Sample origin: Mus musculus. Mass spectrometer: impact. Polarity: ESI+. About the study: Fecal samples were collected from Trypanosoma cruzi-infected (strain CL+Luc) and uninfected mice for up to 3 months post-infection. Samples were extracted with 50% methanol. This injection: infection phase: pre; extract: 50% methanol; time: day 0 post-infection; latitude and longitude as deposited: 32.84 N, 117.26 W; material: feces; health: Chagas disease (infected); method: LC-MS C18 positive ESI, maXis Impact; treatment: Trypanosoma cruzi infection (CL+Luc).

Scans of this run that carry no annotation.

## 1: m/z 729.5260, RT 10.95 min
idx|Mass|Rel. Int. %
1|99.086|53
2|115.081|44
3|117.096|97
4|157.129|77
5|175.138|91
6|186.129|36
7|233.178|69
8|389.256|56
9|405.253|61
10|409.269|37
11|417.269|41
12|433.277|48
13|438.290|44
14|446.289|37
15|446.789|44
16|447.294|100
17|460.305|40
18|463.291|47
19|467.310|55
20|475.309|58
21|496.333|36
22|504.331|62
23|504.833|42
24|505.339|70
25|521.328|50
26|562.373|36
27|563.377|49
28|579.372|49
29|593.387|40
30|621.417|68
31|637.412|48
32|679.462|67
33|695.453|51
34|723.485|42
35|726.488|58
36|727.485|41

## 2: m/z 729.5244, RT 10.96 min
idx|Mass|Rel. Int. %
1|99.086|37
2|115.081|28
3|117.097|100
4|133.090|24
5|157.128|51
6|175.139|65
7|233.179|25
8|388.248|23
9|389.252|45
10|405.249|32
11|409.272|29
12|417.267|29
13|438.289|29
14|446.287|33
15|447.295|55
16|460.304|25
17|463.290|27
18|467.315|31
19|475.310|41
20|475.809|23
21|491.315|23
22|496.332|25
23|504.330|40
24|505.336|43
25|533.346|25
26|562.368|23
27|563.378|52
28|579.370|29
29|621.417|49
30|637.420|40
31|665.448|23
32|679.458|46
33|682.467|27
34|695.458|37
35|723.485|24
36|726.489|35

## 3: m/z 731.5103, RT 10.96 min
idx|Mass|Rel. Int. %
1|99.087|41
2|115.081|47
3|117.096|100
4|157.127|59
5|175.138|63
6|186.129|37
7|347.208|45
8|359.229|37
9|380.250|47
10|388.247|58
11|389.256|61
12|395.256|43
13|405.249|46
14|409.271|48
15|417.267|67
16|424.274|49
17|433.278|39
18|438.292|72
19|446.289|73
20|447.292|96
21|453.295|47
22|463.289|45
23|467.314|64
24|475.313|100
25|482.318|40
26|496.328|46
27|504.331|69
28|505.336|72
29|525.357|36
30|533.354|52
31|562.372|54
32|563.376|60
33|621.416|62
34|679.464|64
35|695.455|50
36|723.490|38

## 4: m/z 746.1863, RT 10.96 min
idx|Mass|Rel. Int. %
1|99.086|4
2|117.097|8
3|157.109|4
4|175.138|8
5|233.179|6
6|313.201|4
7|380.248|5
8|381.238|5
9|389.253|5
10|409.270|7
11|409.770|5
12|410.257|7
13|438.289|7
14|439.283|7
15|447.293|7
16|467.309|6
17|468.300|12
18|468.801|4
19|496.329|4
20|497.320|8
21|497.828|6
22|505.335|8
23|507.312|4
24|525.352|4
25|526.343|7
26|526.846|4
27|555.366|5
28|563.378|6
29|584.384|6
30|621.419|8
31|623.400|5
32|679.462|9
33|681.445|4
34|737.503|8
35|739.489|8
36|746.176|100

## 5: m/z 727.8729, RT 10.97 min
idx|Mass|Rel. Int. %
1|99.085|39
2|115.080|42
3|117.097|85
4|157.128|53
5|175.137|77
6|233.179|52
7|388.244|44
8|389.253|59
9|405.248|53
10|409.270|63
11|417.265|46
12|424.275|37
13|438.293|50
14|446.287|44
15|446.792|36
16|447.297|72
17|460.306|35
18|467.311|55
19|475.308|65
20|496.331|35
21|504.328|59
22|505.335|71
23|533.348|49
24|562.373|36
25|563.377|60
26|591.391|40
27|621.420|59
28|637.418|39
29|679.463|52
30|695.453|51
31|724.992|44
32|725.239|60
33|725.489|100
34|725.740|37
35|725.822|39
36|726.159|41

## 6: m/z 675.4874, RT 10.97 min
idx|Mass|Rel. Int. %
1|87.050|38
2|99.087|45
3|115.081|36
4|117.097|100
5|157.127|37
6|175.137|76
7|186.130|42
8|233.180|46
9|313.205|29
10|331.213|27
11|371.243|29
12|373.239|31
13|375.239|52
14|380.250|31
15|389.253|71
16|402.261|35
17|409.270|53
18|431.280|38
19|433.282|57
20|438.289|38
21|447.295|79
22|460.306|41
23|467.312|52
24|467.812|29
25|489.323|43
26|491.318|35
27|496.334|53
28|505.338|86
29|525.352|32
30|549.362|49
31|563.378|42
32|607.405|43
33|621.420|47
34|665.444|43
35|671.944|31
36|673.116|29

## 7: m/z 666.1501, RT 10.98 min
idx|Mass|Rel. Int. %
1|99.087|19
2|117.097|61
3|157.109|17
4|157.128|23
5|175.138|42
6|186.130|25
7|233.179|28
8|313.201|24
9|331.213|25
10|351.228|21
11|371.243|25
12|380.250|48
13|380.752|17
14|389.254|77
15|409.270|50
16|409.773|26
17|438.291|62
18|438.793|21
19|447.296|100
20|448.298|25
21|467.311|57
22|467.813|34
23|496.332|48
24|496.834|24
25|505.336|82
26|506.341|24
27|525.354|37
28|525.855|18
29|554.375|19
30|563.377|74
31|564.381|22
32|621.420|80
33|622.422|24

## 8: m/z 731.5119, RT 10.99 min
idx|Mass|Rel. Int. %
1|81.037|37
2|99.086|48
3|117.097|89
4|157.128|45
5|175.138|80
6|186.129|50
7|233.180|48
8|347.205|39
9|388.251|64
10|388.749|45
11|389.256|96
12|405.250|47
13|409.270|76
14|417.268|57
15|438.291|81
16|446.287|89
17|447.293|100
18|453.299|37
19|463.292|52
20|467.310|54
21|475.308|79
22|475.811|37
23|489.323|37
24|496.333|53
25|504.328|82
26|504.831|39
27|505.336|83
28|525.356|37
29|533.348|57
30|562.368|51
31|563.378|62
32|579.378|43
33|621.417|69
34|637.415|40
35|679.460|77
36|695.455|44

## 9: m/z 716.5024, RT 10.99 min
idx|Mass|Rel. Int. %
1|115.081|38
2|117.097|54
3|157.127|40
4|175.138|65
5|186.129|41
6|361.223|37
7|366.234|37
8|380.250|37
9|389.256|54
10|395.254|50
11|409.270|44
12|419.264|47
13|424.275|49
14|424.778|39
15|438.293|64
16|447.294|74
17|453.296|42
18|467.313|41
19|477.306|44
20|482.314|40
21|496.333|47
22|505.339|54
23|511.339|42
24|540.359|37
25|563.382|48
26|593.388|43
27|621.420|48
28|651.429|44
29|667.455|45
30|667.793|48
31|679.458|70
32|709.472|58
33|713.981|65
34|714.237|100
35|714.487|70
36|714.738|48

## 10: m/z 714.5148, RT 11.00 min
idx|Mass|Rel. Int. %
1|115.081|35
2|117.097|100
3|157.128|39
4|172.113|35
5|175.138|91
6|186.129|41
7|233.180|61
8|331.213|34
9|361.221|35
10|389.255|71
11|409.272|44
12|419.265|54
13|424.276|57
14|438.294|40
15|447.296|69
16|453.299|65
17|467.312|42
18|477.307|48
19|482.315|46
20|496.334|71
21|505.337|69
22|511.336|43
23|535.349|41
24|563.380|59
25|569.380|45
26|593.390|57
27|621.421|66
28|651.430|48
29|667.456|49
30|667.795|36
31|668.133|40
32|679.462|71
33|709.475|57
34|711.479|46
35|711.813|53

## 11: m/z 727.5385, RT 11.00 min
idx|Mass|Rel. Int. %
1|99.087|44
2|117.097|100
3|157.129|39
4|175.137|75
5|233.180|47
6|347.208|33
7|388.246|35
8|389.252|56
9|405.250|47
10|409.268|42
11|417.267|43
12|438.293|62
13|446.290|58
14|447.294|77
15|453.296|36
16|463.290|56
17|467.311|47
18|475.311|47
19|496.334|33
20|504.329|47
21|505.339|62
22|521.333|32
23|525.353|41
24|533.352|44
25|562.372|39
26|562.875|32
27|563.377|46
28|621.418|63
29|637.411|39
30|668.126|41
31|679.463|49
32|695.458|30
33|724.991|45
34|725.246|42
35|725.486|76
36|725.822|39

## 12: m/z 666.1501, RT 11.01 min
idx|Mass|Rel. Int. %
1|99.087|18
2|117.097|62
3|157.110|21
4|157.126|19
5|175.138|39
6|186.130|23
7|233.180|29
8|313.203|30
9|331.213|25
10|351.229|26
11|371.244|27
12|380.251|53
13|380.752|16
14|389.255|72
15|409.271|58
16|409.772|26
17|438.292|66
18|438.792|32
19|447.297|100
20|448.301|23
21|467.312|60
22|467.813|36
23|496.334|49
24|496.834|27
25|505.338|87
26|506.341|25
27|525.354|32
28|525.855|20
29|554.376|22
30|563.379|73
31|564.384|21
32|621.421|84
33|622.422|28

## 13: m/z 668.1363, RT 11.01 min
idx|Mass|Rel. Int. %
1|117.097|8
2|157.110|4
3|175.138|6
4|186.129|4
5|233.180|4
6|313.202|5
7|331.212|4
8|351.228|5
9|371.243|5
10|380.250|9
11|380.752|4
12|389.255|12
13|409.271|13
14|409.772|5
15|438.291|13
16|438.794|7
17|447.296|16
18|448.299|4
19|467.313|10
20|467.815|5
21|496.335|9
22|496.834|5
23|505.338|12
24|525.354|6
25|525.856|4
26|554.376|5
27|563.379|11
28|564.383|4
29|621.421|13
30|622.425|5
31|666.454|6
32|668.127|100

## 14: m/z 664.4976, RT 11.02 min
idx|Mass|Rel. Int. %
1|117.097|55
2|157.110|18
3|157.128|17
4|175.138|43
5|186.129|26
6|233.180|27
7|313.203|27
8|331.213|28
9|342.225|19
10|351.231|24
11|371.246|27
12|380.250|51
13|380.752|19
14|389.255|77
15|409.271|66
16|409.772|25
17|429.286|17
18|438.292|74
19|438.794|30
20|447.296|100
21|448.299|23
22|467.313|63
23|467.814|37
24|496.333|68
25|496.833|30
26|505.338|83
27|525.354|41
28|525.854|20
29|554.375|28
30|563.378|79
31|564.382|23
32|621.420|83
33|622.423|28

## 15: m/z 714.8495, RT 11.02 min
idx|Mass|Rel. Int. %
1|87.050|42
2|99.087|43
3|108.092|43
4|115.082|52
5|117.097|100
6|157.128|75
7|175.138|85
8|233.180|51
9|361.223|55
10|366.234|47
11|380.253|58
12|389.256|73
13|395.255|64
14|409.270|58
15|419.265|63
16|424.273|83
17|438.292|67
18|447.296|90
19|453.296|70
20|453.797|46
21|467.315|53
22|477.308|62
23|482.318|84
24|482.819|44
25|496.336|54
26|505.338|75
27|511.339|50
28|535.347|42
29|540.360|53
30|563.379|82
31|593.386|49
32|621.418|75
33|651.430|58
34|667.455|58
35|679.465|71
36|709.472|87

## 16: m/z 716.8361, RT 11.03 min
idx|Mass|Rel. Int. %
1|117.097|9
2|157.127|5
3|175.139|6
4|186.130|6
5|361.225|6
6|380.251|6
7|389.253|6
8|395.256|7
9|409.270|8
10|419.264|7
11|424.279|7
12|424.776|5
13|438.291|10
14|447.295|9
15|453.296|10
16|453.799|5
17|467.312|8
18|477.305|7
19|482.317|7
20|496.335|5
21|505.336|9
22|511.336|7
23|540.362|6
24|563.378|7
25|593.390|6
26|621.419|8
27|651.430|7
28|667.460|6
29|667.790|5
30|679.462|8
31|709.472|8
32|713.986|6
33|714.239|9
34|714.486|7
35|714.738|5
36|716.826|100

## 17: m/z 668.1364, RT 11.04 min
idx|Mass|Rel. Int. %
1|117.097|8
2|157.110|4
3|175.138|6
4|186.129|4
5|233.180|3
6|313.203|5
7|331.213|4
8|351.229|6
9|371.245|4
10|380.250|9
11|380.751|3
12|389.254|12
13|409.270|12
14|409.772|5
15|438.291|11
16|438.793|7
17|447.296|15
18|448.299|4
19|467.312|11
20|467.814|5
21|496.332|10
22|496.834|5
23|505.337|12
24|506.341|4
25|525.353|7
26|525.854|4
27|554.373|5
28|563.378|10
29|583.395|3
30|621.420|12
31|622.422|5
32|666.452|6
33|668.127|100

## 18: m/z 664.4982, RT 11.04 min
idx|Mass|Rel. Int. %
1|117.097|57
2|157.109|21
3|157.127|21
4|175.138|47
5|186.129|28
6|233.180|28
7|313.202|33
8|331.213|28
9|351.229|34
10|371.244|31
11|380.249|46
12|380.751|24
13|389.255|79
14|409.271|75
15|409.773|30
16|429.288|18
17|438.292|75
18|438.794|37
19|447.295|100
20|448.298|25
21|467.313|82
22|467.815|33
23|496.332|66
24|496.836|29
25|505.337|93
26|506.340|25
27|525.354|43
28|525.855|20
29|554.373|29
30|563.379|84
31|564.382|26
32|583.395|18
33|621.420|89
34|622.424|30

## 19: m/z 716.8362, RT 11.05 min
idx|Mass|Rel. Int. %
1|117.097|80
2|157.127|39
3|175.139|56
4|186.131|44
5|366.233|45
6|380.249|51
7|389.255|73
8|395.255|62
9|409.271|88
10|409.775|42
11|419.265|59
12|424.276|97
13|424.779|46
14|438.290|75
15|438.792|50
16|447.294|100
17|453.296|72
18|467.310|85
19|477.303|53
20|482.317|76
21|482.818|56
22|496.333|43
23|505.336|97
24|511.337|70
25|540.361|57
26|563.378|59
27|569.383|45
28|593.387|40
29|621.419|75
30|651.435|54
31|679.464|68
32|709.472|89
33|713.981|54
34|714.234|89
35|714.483|88
36|714.732|47

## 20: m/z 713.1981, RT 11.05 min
idx|Mass|Rel. Int. %
1|99.087|36
2|115.081|41
3|117.097|100
4|157.127|41
5|175.138|81
6|186.129|45
7|233.180|41
8|351.228|41
9|361.223|34
10|366.233|33
11|380.249|50
12|389.254|51
13|395.253|41
14|409.271|59
15|419.265|67
16|424.275|69
17|438.290|65
18|447.296|82
19|453.295|60
20|467.312|53
21|477.306|64
22|482.316|71
23|482.819|44
24|496.334|56
25|505.338|68
26|511.339|66
27|535.348|41
28|540.360|63
29|563.381|56
30|593.388|51
31|621.420|61
32|651.432|61
33|679.461|62
34|709.470|75
35|710.482|49

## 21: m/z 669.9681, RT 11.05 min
idx|Mass|Rel. Int. %
1|667.458|88
2|667.792|100
3|668.127|63
4|668.461|27

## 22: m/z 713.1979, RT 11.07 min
idx|Mass|Rel. Int. %
1|99.086|45
2|115.081|34
3|117.096|100
4|157.126|46
5|175.138|99
6|233.179|38
7|361.220|40
8|366.232|51
9|380.248|51
10|389.252|62
11|395.255|54
12|409.269|66
13|419.263|70
14|424.276|79
15|431.280|35
16|438.289|66
17|447.295|72
18|453.296|88
19|453.793|38
20|467.310|67
21|477.306|54
22|482.317|59
23|482.821|35
24|489.326|33
25|496.332|50
26|505.336|90
27|511.336|67
28|535.346|45
29|540.358|42
30|563.376|50
31|593.385|50
32|621.418|68
33|651.430|65
34|665.440|33
35|679.457|66
36|709.469|68

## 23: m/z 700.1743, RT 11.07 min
idx|Mass|Rel. Int. %
1|87.049|39
2|99.086|38
3|115.082|54
4|117.097|100
5|157.127|53
6|175.137|81
7|186.128|47
8|233.178|38
9|375.236|47
10|380.248|55
11|389.254|67
12|402.260|41
13|409.272|62
14|431.281|75
15|433.281|79
16|438.290|61
17|447.293|79
18|460.301|63
19|467.308|54
20|489.321|53
21|491.315|47
22|496.334|59
23|505.336|72
24|518.343|41
25|547.365|52
26|549.360|51
27|563.377|56
28|607.401|40
29|621.420|96
30|665.452|61
31|679.461|71
32|696.810|41
33|697.145|73
34|697.481|58
35|698.451|45

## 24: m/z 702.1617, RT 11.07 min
idx|Mass|Rel. Int. %
1|115.081|35
2|117.096|100
3|157.127|45
4|175.137|51
5|373.243|43
6|375.238|35
7|380.248|55
8|389.251|70
9|402.261|43
10|409.270|57
11|409.767|33
12|431.282|60
13|433.281|44
14|438.290|48
15|447.295|76
16|448.297|33
17|460.302|55
18|467.311|53
19|489.324|46
20|491.322|50
21|496.330|41
22|505.334|70
23|518.341|43
24|518.843|33
25|525.352|39
26|549.360|34
27|554.375|39
28|563.378|61
29|607.406|41
30|621.416|71
31|665.442|58
32|679.465|71
33|680.462|32
34|682.138|40
35|698.977|38
36|699.477|44

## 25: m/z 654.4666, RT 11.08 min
idx|Mass|Rel. Int. %
1|87.050|25
2|99.086|20
3|108.091|29
4|115.082|22
5|117.097|63
6|133.091|16
7|157.129|28
8|175.139|49
9|233.179|33
10|313.201|15
11|388.246|15
12|389.251|40
13|409.267|25
14|417.269|16
15|438.291|15
16|447.294|33
17|453.295|18
18|467.305|27
19|468.298|15
20|482.319|20
21|496.331|18
22|504.335|23
23|505.333|48
24|506.336|19
25|525.352|16
26|533.348|16
27|562.371|23
28|563.376|45
29|570.378|15
30|591.392|15
31|621.416|33
32|651.444|86
33|651.697|100
34|651.944|70
35|652.198|58
36|652.452|23

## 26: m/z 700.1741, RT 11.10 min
idx|Mass|Rel. Int. %
1|108.092|43
2|115.081|51
3|117.097|100
4|157.127|60
5|175.137|84
6|186.129|51
7|233.178|53
8|313.201|43
9|375.238|48
10|380.249|41
11|389.253|59
12|402.263|96
13|409.269|62
14|431.281|80
15|433.280|82
16|438.291|57
17|447.295|98
18|460.306|42
19|467.308|50
20|489.326|72
21|489.823|41
22|491.321|77
23|496.331|41
24|505.334|72
25|547.368|51
26|549.363|56
27|563.378|75
28|607.402|59
29|621.418|68
30|665.447|74
31|666.449|39
32|679.466|74
33|698.463|40

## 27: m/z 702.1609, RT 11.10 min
idx|Mass|Rel. Int. %
1|99.086|54
2|117.097|96
3|157.128|66
4|175.137|74
5|186.129|48
6|233.178|45
7|373.243|65
8|375.236|52
9|380.248|47
10|389.253|79
11|402.264|66
12|409.271|76
13|409.770|43
14|431.282|92
15|433.278|76
16|438.293|82
17|438.789|44
18|447.292|100
19|460.305|98
20|460.805|47
21|467.310|78
22|467.814|46
23|489.326|64
24|491.318|75
25|496.335|60
26|496.835|44
27|505.337|86
28|518.346|72
29|549.362|54
30|563.378|67
31|607.404|48
32|621.420|57
33|665.444|84
34|679.462|73
35|699.471|51

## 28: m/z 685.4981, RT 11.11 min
idx|Mass|Rel. Int. %
1|87.051|10
2|108.092|10
3|117.097|31
4|157.109|10
5|157.126|9
6|175.138|16
7|233.183|10
8|351.226|11
9|380.250|18
10|389.253|21
11|409.269|20
12|438.292|17
13|438.791|14
14|447.292|27
15|467.311|22
16|467.811|10
17|496.332|15
18|505.335|22
19|525.355|11
20|554.372|10
21|563.377|26
22|621.418|26
23|622.429|10
24|667.456|28
25|667.790|20
26|668.129|9
27|679.459|31
28|681.951|19
29|682.132|53
30|682.201|24
31|682.464|100
32|682.711|13
33|682.798|47
34|682.957|11
35|683.131|25
36|683.472|9

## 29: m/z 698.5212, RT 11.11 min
idx|Mass|Rel. Int. %
1|99.085|47
2|115.082|45
3|117.096|100
4|157.127|51
5|175.137|79
6|186.128|47
7|233.179|52
8|331.214|40
9|375.239|66
10|380.248|63
11|389.254|83
12|402.264|90
13|402.769|42
14|409.272|93
15|431.281|93
16|433.282|75
17|438.290|71
18|438.795|39
19|447.295|96
20|460.305|76
21|467.311|85
22|489.328|69
23|491.319|72
24|496.329|80
25|505.337|72
26|518.350|56
27|525.355|51
28|547.366|83
29|549.362|62
30|563.375|92
31|607.405|65
32|621.419|83
33|665.444|80
34|679.460|95
35|680.463|44

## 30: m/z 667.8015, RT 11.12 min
idx|Mass|Rel. Int. %
1|117.096|56
2|157.127|25
3|175.138|38
4|186.130|32
5|233.180|20
6|313.203|33
7|331.212|26
8|351.229|31
9|371.243|28
10|380.250|71
11|389.254|79
12|390.256|20
13|409.269|75
14|409.772|33
15|429.285|23
16|438.292|76
17|438.793|31
18|447.295|100
19|448.296|22
20|467.313|71
21|467.816|34
22|496.332|54
23|496.833|33
24|505.336|71
25|506.338|21
26|525.354|41
27|525.858|24
28|554.374|25
29|563.378|64
30|583.392|24
31|621.418|81
32|622.422|29

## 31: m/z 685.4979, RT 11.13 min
idx|Mass|Rel. Int. %
1|99.087|18
2|115.082|17
3|117.096|49
4|157.127|24
5|175.138|37
6|186.128|21
7|233.177|23
8|331.212|19
9|351.227|18
10|380.250|37
11|389.254|54
12|409.270|37
13|409.773|20
14|438.290|63
15|438.796|33
16|447.294|55
17|448.299|18
18|467.312|44
19|467.813|26
20|496.331|28
21|496.833|17
22|505.335|57
23|506.339|23
24|525.352|24
25|563.376|56
26|621.419|54
27|667.459|23
28|668.127|17
29|679.462|48
30|680.459|28
31|681.951|20
32|682.133|51
33|682.205|24
34|682.465|100
35|682.799|44
36|683.130|30

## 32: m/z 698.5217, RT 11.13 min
idx|Mass|Rel. Int. %
1|117.096|100
2|157.128|44
3|175.138|82
4|186.129|49
5|233.178|48
6|313.203|35
7|373.239|43
8|375.237|53
9|380.249|54
10|389.253|64
11|402.263|66
12|409.270|73
13|431.284|75
14|431.783|38
15|433.280|86
16|438.292|89
17|447.296|89
18|460.305|66
19|467.312|52
20|467.814|42
21|489.323|83
22|491.321|78
23|496.332|54
24|505.336|79
25|518.345|60
26|525.353|71
27|547.363|50
28|549.361|70
29|563.379|70
30|576.385|37
31|607.405|78
32|621.418|84
33|665.445|84
34|679.460|74
35|680.459|39
36|696.712|46

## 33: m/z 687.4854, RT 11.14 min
idx|Mass|Rel. Int. %
1|115.081|27
2|117.096|72
3|157.108|31
4|175.137|57
5|186.130|34
6|233.179|32
7|313.201|26
8|351.226|38
9|371.245|45
10|380.250|66
11|380.748|29
12|389.255|73
13|409.270|85
14|429.286|26
15|438.290|86
16|438.793|34
17|447.295|100
18|448.301|24
19|467.312|93
20|467.812|41
21|496.334|55
22|496.834|41
23|505.336|66
24|525.355|48
25|554.373|42
26|554.873|25
27|563.378|66
28|564.383|31
29|583.393|36
30|621.420|74
31|622.420|25
32|667.461|64
33|667.788|62
34|668.127|35
35|679.460|89
36|680.464|31

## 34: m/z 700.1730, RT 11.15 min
idx|Mass|Rel. Int. %
1|99.087|49
2|115.082|38
3|117.097|100
4|157.127|43
5|175.139|82
6|186.129|37
7|233.179|43
8|373.242|50
9|375.239|58
10|380.247|52
11|389.255|72
12|402.261|74
13|409.270|71
14|431.284|86
15|431.787|38
16|433.279|68
17|438.290|70
18|438.792|38
19|447.296|98
20|460.303|68
21|460.805|39
22|467.314|56
23|489.322|49
24|491.322|78
25|496.333|52
26|505.335|71
27|518.346|63
28|525.353|39
29|549.362|59
30|563.376|84
31|607.402|59
32|621.419|78
33|665.444|75
34|679.462|83
35|696.709|37
36|696.960|38

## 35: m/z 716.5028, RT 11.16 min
idx|Mass|Rel. Int. %
1|99.086|35
2|117.096|43
3|175.138|38
4|233.181|31
5|389.255|53
6|395.254|39
7|409.271|51
8|419.265|39
9|424.278|39
10|431.281|32
11|438.290|35
12|447.292|51
13|453.295|45
14|453.805|30
15|467.311|37
16|477.306|37
17|482.318|43
18|482.819|31
19|489.326|34
20|496.333|39
21|496.836|31
22|505.335|42
23|511.339|39
24|535.350|29
25|540.355|33
26|549.362|32
27|554.378|30
28|563.376|40
29|621.420|45
30|651.429|35
31|679.467|43
32|709.473|42
33|713.983|68
34|714.234|85
35|714.484|100
36|714.739|54

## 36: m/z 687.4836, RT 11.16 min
idx|Mass|Rel. Int. %
1|99.087|4
2|117.097|12
3|157.127|4
4|175.138|7
5|186.129|6
6|233.180|4
7|313.203|7
8|331.213|5
9|351.229|7
10|371.241|5
11|380.247|12
12|380.750|4
13|389.255|15
14|409.270|13
15|409.773|9
16|438.291|16
17|438.792|7
18|447.295|14
19|467.313|16
20|467.814|8
21|496.333|11
22|496.836|7
23|505.336|13
24|506.338|4
25|525.352|9
26|525.856|6
27|554.376|6
28|563.377|12
29|564.385|4
30|621.418|12
31|622.428|5
32|667.788|4
33|679.462|14
34|680.466|6
35|685.707|4
36|687.474|100

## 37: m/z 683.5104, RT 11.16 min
idx|Mass|Rel. Int. %
1|99.086|26
2|117.096|55
3|157.109|25
4|157.128|30
5|175.139|44
6|233.180|35
7|313.203|34
8|331.213|23
9|351.231|23
10|371.241|24
11|380.250|49
12|389.254|76
13|409.270|72
14|438.291|75
15|438.793|32
16|447.296|100
17|448.299|23
18|467.313|89
19|467.811|33
20|496.332|49
21|496.836|27
22|505.338|78
23|506.342|23
24|525.354|42
25|525.855|23
26|554.372|39
27|563.378|80
28|564.383|23
29|621.420|88
30|622.425|31
31|679.461|84
32|680.465|54
33|680.719|23
34|680.966|25
35|681.215|25
36|681.466|26

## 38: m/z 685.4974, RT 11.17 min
idx|Mass|Rel. Int. %
1|87.050|21
2|115.081|25
3|117.097|62
4|157.110|23
5|157.127|37
6|175.137|52
7|186.129|36
8|215.150|20
9|233.179|27
10|313.204|35
11|331.212|28
12|351.230|21
13|371.245|23
14|380.251|51
15|380.751|23
16|389.254|74
17|409.269|67
18|409.771|28
19|438.291|75
20|438.793|41
21|447.295|100
22|467.312|69
23|467.814|40
24|496.334|62
25|496.832|27
26|505.336|85
27|506.341|27
28|525.355|49
29|525.857|26
30|554.373|28
31|563.378|80
32|621.420|84
33|622.424|27
34|679.458|90
35|680.465|35
36|682.463|32

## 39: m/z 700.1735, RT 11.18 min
idx|Mass|Rel. Int. %
1|115.081|36
2|117.097|100
3|157.127|45
4|175.138|77
5|186.128|37
6|233.180|46
7|373.241|38
8|375.238|49
9|380.249|42
10|389.254|72
11|402.263|58
12|409.270|69
13|431.280|52
14|433.280|76
15|438.291|57
16|438.795|38
17|447.295|84
18|460.305|62
19|467.312|59
20|489.324|56
21|491.321|63
22|496.331|51
23|505.337|77
24|518.345|47
25|525.352|38
26|547.363|47
27|549.363|67
28|554.374|37
29|563.378|64
30|607.402|49
31|621.418|69
32|665.445|68
33|679.458|73
34|696.711|44
35|696.964|71
36|697.214|38

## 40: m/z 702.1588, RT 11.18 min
idx|Mass|Rel. Int. %
1|99.087|4
2|117.096|8
3|175.138|6
4|186.129|4
5|373.241|6
6|375.239|4
7|380.250|7
8|389.254|7
9|402.263|7
10|409.269|6
11|431.283|8
12|431.781|4
13|433.279|6
14|438.289|8
15|438.793|4
16|447.294|8
17|460.304|9
18|460.806|4
19|467.311|6
20|489.323|8
21|489.826|4
22|491.323|6
23|496.334|7
24|505.338|6
25|518.346|5
26|525.354|5
27|547.365|5
28|549.360|4
29|563.377|7
30|576.386|4
31|607.402|6
32|621.418|6
33|665.445|7
34|679.461|7
35|680.460|4
36|702.150|100
